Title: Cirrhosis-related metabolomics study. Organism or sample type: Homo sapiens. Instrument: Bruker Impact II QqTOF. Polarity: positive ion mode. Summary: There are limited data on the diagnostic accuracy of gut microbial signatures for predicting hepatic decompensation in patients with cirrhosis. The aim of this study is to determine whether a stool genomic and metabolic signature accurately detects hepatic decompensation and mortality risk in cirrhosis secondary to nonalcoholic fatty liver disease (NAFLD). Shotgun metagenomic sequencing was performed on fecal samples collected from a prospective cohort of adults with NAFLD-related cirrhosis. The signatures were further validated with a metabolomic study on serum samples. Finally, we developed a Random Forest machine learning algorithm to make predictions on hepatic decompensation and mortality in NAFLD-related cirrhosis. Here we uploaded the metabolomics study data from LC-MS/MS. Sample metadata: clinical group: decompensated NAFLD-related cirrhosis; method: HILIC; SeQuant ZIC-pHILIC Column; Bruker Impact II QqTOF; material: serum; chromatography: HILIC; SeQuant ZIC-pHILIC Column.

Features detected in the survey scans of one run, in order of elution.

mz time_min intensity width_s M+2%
883.2087 5.43 1.5e3 21 -
719.1697 5.43 1.4e3 42 -
728.8418 5.43 1.4e3 59 -
845.1821 5.43 1.4e3 30 -
853.7879 5.43 1.4e3 33 -
871.5963 5.43 1.4e3 27 -
850.7589 5.43 1.4e3 18 -
815.9664 5.43 1.4e3 41 -
706.9910 5.43 1.4e3 33 -
733.6794 5.43 1.4e3 39 -
712.4939 5.43 1.4e3 21 -
841.7812 5.43 1.4e3 24 -
724.3348 5.43 1.4e3 44 -
792.2161 5.43 1.4e3 44 -
824.9732 5.43 1.4e3 33 -
838.7495 5.43 1.4e3 24 -
905.6223 5.43 1.3e3 44 -
874.4020 5.43 1.3e3 24 -
906.2274 5.43 1.3e3 18 -
775.7034 5.43 1.3e3 47 -
792.7231 5.43 1.3e3 30 -
883.0082 5.43 1.3e3 39 -
770.2055 5.43 1.3e3 36 -
819.3879 5.43 1.2e3 18 -
892.0106 5.43 1.2e3 18 -
787.7142 5.43 1.2e3 24 -
923.8357 5.43 1.2e3 18 -
891.4200 5.43 1.2e3 24 -
778.3467 5.43 1.1e3 24 -
781.5415 5.43 1.1e3 39 -
728.6788 5.43 1.0e3 53 -
804.5568 5.48 2.4e3 30 -
821.5699 5.48 2.4e3 39 -
853.5897 5.48 2.4e3 30 -
862.5989 5.48 2.2e3 39 -
891.6176 5.48 2.1e3 33 -
794.5532 5.48 2.1e3 30 -
755.5258 5.48 2.0e3 38 -
815.5644 5.48 2.0e3 50 -
772.5376 5.48 1.9e3 44 -
729.5058 5.48 1.9e3 36 -
717.4966 5.48 1.8e3 36 -
827.5715 5.48 1.8e3 30 -
906.6226 5.48 1.8e3 30 -
856.7933 5.48 1.8e3 24 -
801.5567 5.48 1.8e3 33 -
799.5536 5.48 1.8e3 24 -
821.3766 5.48 1.7e3 24 -
839.5745 5.48 1.7e3 27 -
748.3586 5.48 1.7e3 44 -
830.3759 5.48 1.7e3 39 -
847.9805 5.48 1.7e3 21 -
741.1799 5.48 1.7e3 36 -
812.9611 5.48 1.7e3 36 -
920.6364 5.48 1.7e3 12 -
740.5189 5.48 1.7e3 30 -
816.5650 5.48 1.7e3 38 -
835.9827 5.48 1.6e3 27 -
848.1839 5.48 1.6e3 30 -
871.6048 5.48 1.6e3 21 -
909.6218 5.48 1.6e3 15 -
879.6117 5.48 1.6e3 21 -
784.8755 5.48 1.6e3 30 -
769.5360 5.48 1.6e3 65 -
877.4061 5.48 1.6e3 30 -
763.0350 5.48 1.6e3 27 -
865.2013 5.48 1.6e3 36 -
839.3774 5.48 1.6e3 39 -
738.8481 5.48 1.6e3 38 -
874.6011 5.48 1.6e3 39 -
711.9971 5.48 1.5e3 50 -
709.4946 5.48 1.5e3 50 -
824.7697 5.48 1.5e3 33 -
751.0208 5.48 1.5e3 30 -
785.0414 5.48 1.5e3 36 -
816.7323 5.48 1.5e3 18 -
847.7870 5.48 1.5e3 36 -
778.0399 5.48 1.5e3 36 -
862.2026 5.48 1.4e3 36 -
807.3611 5.48 1.4e3 36 -
897.8152 5.48 1.4e3 21 -
874.2010 5.48 1.4e3 27 -
797.2209 5.48 1.4e3 30 -
714.6629 5.48 1.4e3 30 -
853.3975 5.48 1.4e3 33 -
806.8879 5.48 1.4e3 26 -
796.5510 5.48 1.4e3 21 -
873.6005 5.48 1.4e3 27 -
868.7949 5.48 1.4e3 27 -
824.1761 5.48 1.4e3 33 -
811.8926 5.48 1.4e3 30 -
859.7923 5.48 1.4e3 33 -
731.1761 5.48 1.4e3 38 -
868.1976 5.48 1.3e3 15 -
858.5863 5.48 1.3e3 21 -
772.7048 5.48 1.3e3 42 -
859.1970 5.48 1.3e3 36 -
797.3834 5.48 1.3e3 38 -
744.0166 5.48 1.3e3 50 -
694.4859 5.48 1.3e3 41 -
909.4261 5.48 1.3e3 21 -
877.2060 5.48 1.3e3 36 -
792.7070 5.48 1.3e3 21 -
792.1478 5.48 1.2e3 18 -
716.8338 5.48 1.2e3 56 -
760.3658 5.48 1.2e3 41 -
765.8648 5.48 1.2e3 44 -
912.0312 5.48 1.2e3 24 -
813.1578 5.48 1.2e3 33 -
799.7180 5.48 1.2e3 27 -
804.8916 5.48 1.1e3 15 -
780.0407 5.48 1.1e3 36 -
810.1609 5.48 1.1e3 59 -
743.3506 5.48 1.1e3 47 -
787.2137 5.48 1.1e3 38 -
748.1892 5.48 1.1e3 44 -
847.3872 5.48 1.1e3 44 -
836.7732 5.48 1.0e3 24 -
464.1925 5.53 2.3e3 9 -
792.3729 5.53 2.1e3 18 -
862.3968 5.53 2.0e3 21 -
819.5632 5.53 2.0e3 24 -
798.5538 5.53 1.9e3 36 -
850.9862 5.53 1.9e3 27 -
844.5863 5.53 1.9e3 42 -
888.8113 5.53 1.8e3 12 -
842.1788 5.53 1.8e3 33 -
770.6998 5.53 1.7e3 39 -
760.8591 5.53 1.7e3 36 -
833.3799 5.53 1.6e3 36 -
853.9920 5.53 1.6e3 36 -
844.9832 5.53 1.6e3 30 -
938.6460 5.53 1.6e3 33 -
802.5568 5.53 1.6e3 12 -
789.8824 5.53 1.6e3 33 -
882.6112 5.53 1.6e3 27 -
746.0186 5.53 1.6e3 39 -
856.3948 5.53 1.6e3 41 -
818.9640 5.53 1.6e3 33 -
831.5746 5.53 1.6e3 15 -
741.3517 5.53 1.6e3 27 -
732.5564 5.53 1.6e3 15 -
845.5794 5.53 1.5e3 30 -
923.6404 5.53 1.5e3 24 -
859.3957 5.53 1.5e3 38 -
838.9828 5.53 1.5e3 36 -
835.7828 5.53 1.4e3 38 -
777.8724 5.53 1.4e3 42 -
750.8540 5.53 1.4e3 21 -
851.1871 5.53 1.4e3 24 -
762.8638 5.53 1.3e3 44 -
860.5948 5.53 1.3e3 27 -
729.3389 5.53 1.3e3 36 -
862.7866 5.53 1.3e3 33 -
734.1768 5.53 1.3e3 39 -
726.6701 5.53 1.3e3 42 -
767.7020 5.53 1.3e3 27 -
829.9804 5.53 1.2e3 33 -
810.3627 5.53 1.2e3 44 -
814.0625 5.53 1.2e3 42 -
826.5744 5.53 1.2e3 71 -
763.3271 5.53 1.1e3 41 -
900.2234 5.53 1.1e3 27 -
816.1653 5.53 1.0e3 30 -
570.3547 5.63 1.9e3 66 -
496.5064 5.63 1.2e3 18 -
480.3459 5.68 1.8e3 86 -
542.3250 5.68 1.7e3 77 -
540.3674 5.73 2.3e3 35 -
508.3415 5.73 1.9e3 80 -
500.2797 5.73 7.6e2 15 -
477.2861 5.73 6.6e2 21 -
505.3075 5.73 6.0e2 12 -
933.6014 5.73 5.3e2 23 -
452.2771 5.78 1.6e3 66 -
731.6048 5.78 8.5e2 26 -
538.3548 5.78 8.0e2 18 -
596.3801 5.83 1.8e3 15 -
642.3606 5.83 1.3e3 21 -
560.3056 5.83 1.1e3 23 -
496.2167 5.83 8.7e2 15 -
470.3150 5.83 8.7e2 32 -
588.3693 5.83 8.1e2 23 -
904.5964 5.83 5.8e2 20 -
195.1222 5.83 5.1e2 15 -
541.3694 5.87 7.4e2 44 -
538.3869 5.87 7.3e2 69 -
930.5863 5.87 6.3e2 52 -
121.1225 5.92 1.7e3 52 -
644.3991 5.92 1.7e3 20 -
167.0559 5.92 1.4e3 12 -
125.0711 5.92 9.4e2 85 -
550.3844 5.92 8.9e2 77 -
191.1624 5.92 6.5e2 38 -
104.1077 5.92 6.5e2 23 -
647.5171 5.92 6.4e2 41 -
509.3793 5.92 6.2e2 26 -
103.1120 5.97 8.9e2 100 -
699.4450 5.97 8.0e2 26 -
630.3961 5.97 6.9e2 38 -
809.5898 5.97 6.1e2 38 -
907.5798 5.97 4.4e2 47 -
616.3780 6.02 1.6e3 17 -
584.3452 6.02 1.3e3 26 -
527.3816 6.02 1.0e3 80 -
131.1184 6.02 9.7e2 83 -
807.5745 6.02 8.1e2 26 -
171.0879 6.02 6.0e2 26 -
615.3762 6.07 1.9e3 17 -
199.0834 6.07 1.0e3 32 -
614.8869 6.07 8.8e2 12 -
964.6401 6.07 8.0e2 29 -
930.5710 6.07 6.6e2 26 -
417.2405 6.07 6.6e2 54 -
538.3453 6.07 5.6e2 23 -
496.0460 6.07 4.7e2 23 -
544.2756 6.07 3.8e2 12 -
393.2414 6.12 1.3e3 81 -
299.1383 6.12 9.1e2 26 -
744.5544 6.12 6.6e2 49 -
301.1171 6.12 4.9e2 26 -
609.4014 6.12 4.8e2 26 -
496.2099 6.17 7.9e2 34 -
932.6001 6.17 5.2e2 54 -
90.0556 6.21 1.9e3 15 -
114.0556 6.21 1.7e3 28 -
602.3559 6.21 1.4e3 31 -
526.3002 6.21 6.2e2 20 -
84.0815 6.21 5.7e2 15 -
734.5710 6.21 4.9e2 32 -
685.4312 6.21 4.9e2 15 -
459.2516 6.26 8.5e2 79 -
683.4109 6.26 7.0e2 43 -
155.9746 6.26 6.6e2 20 -
127.0761 6.26 6.6e2 20 -
806.5729 6.31 1.7e3 57 -
673.5263 6.31 1.1e3 50 -
554.3947 6.31 8.9e2 69 -
731.6092 6.31 6.9e2 28 -
437.2665 6.36 6.5e2 114 -
484.3268 6.36 5.5e2 34 -
428.2785 6.41 1.0e3 80 -
657.2422 6.41 6.9e2 12 -
954.5928 6.41 6.8e2 20 -
191.1649 6.41 5.2e2 34 -
435.2511 6.46 1.2e3 90 -
516.8299 6.46 1.2e3 28 -
762.5920 6.46 1.0e3 82 -
527.3869 6.46 9.0e2 31 -
730.5397 6.46 6.8e2 36 -
315.2318 6.46 6.7e2 36 -
508.3779 6.49 1.7e3 90 -
705.5832 6.49 1.6e3 110 -
548.3675 6.49 1.2e3 38 -
217.1185 6.49 8.7e2 14 -
276.1276 6.49 8.0e2 25 -
464.1199 6.49 6.9e2 14 -
538.3522 6.49 6.2e2 20 -
677.5513 6.49 5.6e2 44 -
650.4406 6.49 5.2e2 60 -
205.0649 6.49 4.7e2 20 -
756.5544 6.54 1.9e3 91 -
808.5834 6.54 1.1e3 60 -
194.1178 6.54 7.3e2 19 -
144.9825 6.54 4.9e2 33 -
781.5539 6.54 4.3e2 36 -
496.4946 6.54 4.1e2 22 -
121.0285 6.59 1.3e3 16 -
196.0602 6.59 1.2e3 16 -
811.6055 6.59 5.3e2 84 -
812.6196 6.59 4.8e2 39 -
195.1218 6.59 4.5e2 19 -
257.1143 6.64 1.4e3 14 -
571.3592 6.64 9.6e2 83 -
572.8647 6.64 8.5e2 33 -
158.0806 6.64 8.0e2 22 -
509.8230 6.64 7.8e2 22 -
673.5301 6.64 7.4e2 116 -
180.0867 6.64 7.2e2 22 -
680.4840 6.64 6.7e2 28 -
543.3298 6.64 6.3e2 30 -
572.3651 6.68 1.6e3 30 -
807.5745 6.68 8.5e2 47 -
730.5938 6.68 8.0e2 80 -
780.5485 6.68 7.9e2 22 -
683.4219 6.68 7.4e2 19 -
772.5861 6.68 6.5e2 54 -
478.1924 6.68 4.8e2 14 -
147.0665 6.68 4.7e2 39 -
146.0811 6.68 4.2e2 17 -
565.3546 6.72 1.4e3 25 -
296.1156 6.72 8.8e2 45 -
144.0659 6.72 7.3e2 28 -
530.8266 6.72 7.2e2 22 -
809.5927 6.72 6.9e2 31 -
626.8948 6.72 5.7e2 30 -
415.2141 6.72 5.1e2 24 -
676.3200 6.77 1.1e3 14 -
734.5654 6.77 6.8e2 39 -
453.2817 6.77 6.7e2 74 -
627.8952 6.82 1.0e3 31 -
228.1963 6.82 9.0e2 65 -
733.5577 6.82 7.6e2 85 -
509.3800 6.82 5.5e2 17 -
594.3617 6.82 4.8e2 22 -
162.0580 6.86 2.3e3 27 -
431.0975 6.86 1.2e3 34 -
636.4094 6.86 1.1e3 25 -
620.8895 6.86 9.5e2 17 -
586.8621 6.86 9.1e2 22 -
683.9306 6.86 8.6e2 20 -
564.3482 6.86 8.3e2 28 -
757.5590 6.86 8.0e2 89 -
810.5932 6.86 8.0e2 34 -
483.3666 6.86 7.5e2 32 -
476.2737 6.86 7.5e2 22 -
674.2700 6.91 1.3e3 20 -
202.1442 6.91 9.3e2 17 -
691.9442 6.91 7.8e2 25 -
619.8838 6.91 6.4e2 11 -
691.4379 6.91 5.3e2 14 -
747.4770 6.91 5.2e2 17 -
626.3561 7.01 2.4e3 17 -
685.4352 7.01 7.2e2 14 -
684.9430 7.01 6.9e2 22 -
641.3668 7.05 8.2e2 16 -
458.2056 7.05 6.8e2 13 -
698.3244 7.09 6.7e2 11 -
132.1018 7.13 1.8e3 13 -
159.0279 7.13 1.4e3 10 -
116.0710 7.13 1.3e3 19 -
192.1019 7.13 8.0e2 10 -
119.0354 7.13 7.5e2 8 -
247.0929 7.13 7.5e2 10 -
115.0503 7.18 1.6e3 13 -
415.1727 7.18 1.5e3 13 -
495.2847 7.18 8.3e2 16 -
554.3958 7.18 6.6e2 5 -
930.5849 7.18 5.6e2 22 -
162.0764 7.18 1.9e3 24 -
471.2838 7.22 1.3e3 18 -
281.1122 7.22 1.4e3 16 -
160.1328 7.22 6.1e2 16 -
76.0393 7.27 1.2e3 22 -
677.5552 7.27 4.6e2 11 -
756.5574 7.32 1.3e3 31 -
157.0720 7.32 9.5e2 13 -
519.3272 7.32 5.6e2 37 -
188.1278 7.35 9.4e2 16 -
508.3421 7.35 3.8e2 28 -
246.2065 7.40 1.8e3 91 -
144.1022 7.40 1.6e3 16 -
137.0807 7.40 9.3e2 23 -
378.2402 7.40 5.2e2 14 -
118.0500 7.44 1.7e3 24 -
627.2893 7.44 1.5e3 13 -
182.0686 7.44 1.4e3 10 -
540.3683 7.44 4.7e2 18 -
509.3831 7.44 4.7e2 31 -
758.4801 7.49 7.1e2 26 -
545.3398 7.49 7.1e2 44 -
315.2335 7.49 5.7e2 60 -
730.5364 7.54 5.1e2 44 -
868.5580 7.54 5.0e2 14 -
147.0652 7.59 1.6e3 28 -
142.0861 7.59 1.1e3 12 -
556.2564 7.59 6.8e2 12 -
123.0110 7.64 1.1e3 14 -
762.5972 7.64 8.3e2 37 -
311.2011 7.64 6.8e2 44 -
780.5564 7.64 6.5e2 38 -
125.0715 7.64 6.0e2 35 -
811.6066 7.64 5.8e2 35 -
733.5575 7.64 5.7e2 50 -
804.5097 7.64 5.7e2 26 -
129.0658 7.64 4.2e2 22 -
114.0662 7.68 2.1e3 33 -
152.0316 7.68 1.9e3 14 -
259.0926 7.68 1.7e3 14 -
731.6031 7.68 1.0e3 84 -
167.0912 7.68 9.6e2 16 -
170.1184 7.68 8.2e2 14 -
153.0217 7.68 6.3e2 25 -
761.3771 7.73 8.6e2 16 -
164.0920 7.73 7.9e2 19 -
812.6210 7.73 5.7e2 22 -
459.2512 7.73 5.7e2 41 -
224.1281 7.78 1.8e3 13 -
788.6041 7.78 1.1e3 31 -
452.2780 7.78 9.7e2 82 -
131.1182 7.78 7.1e2 52 -
476.2773 7.78 5.3e2 34 -
757.6227 7.78 4.6e2 28 -
132.1023 7.83 1.5e3 25 -
282.1010 7.83 1.5e3 55 -
114.0551 7.83 1.4e3 7 -
116.0708 7.83 1.1e3 30 -
393.2413 7.83 1.1e3 61 -
807.5716 7.83 6.5e2 65 -
155.9746 7.83 5.2e2 24 -
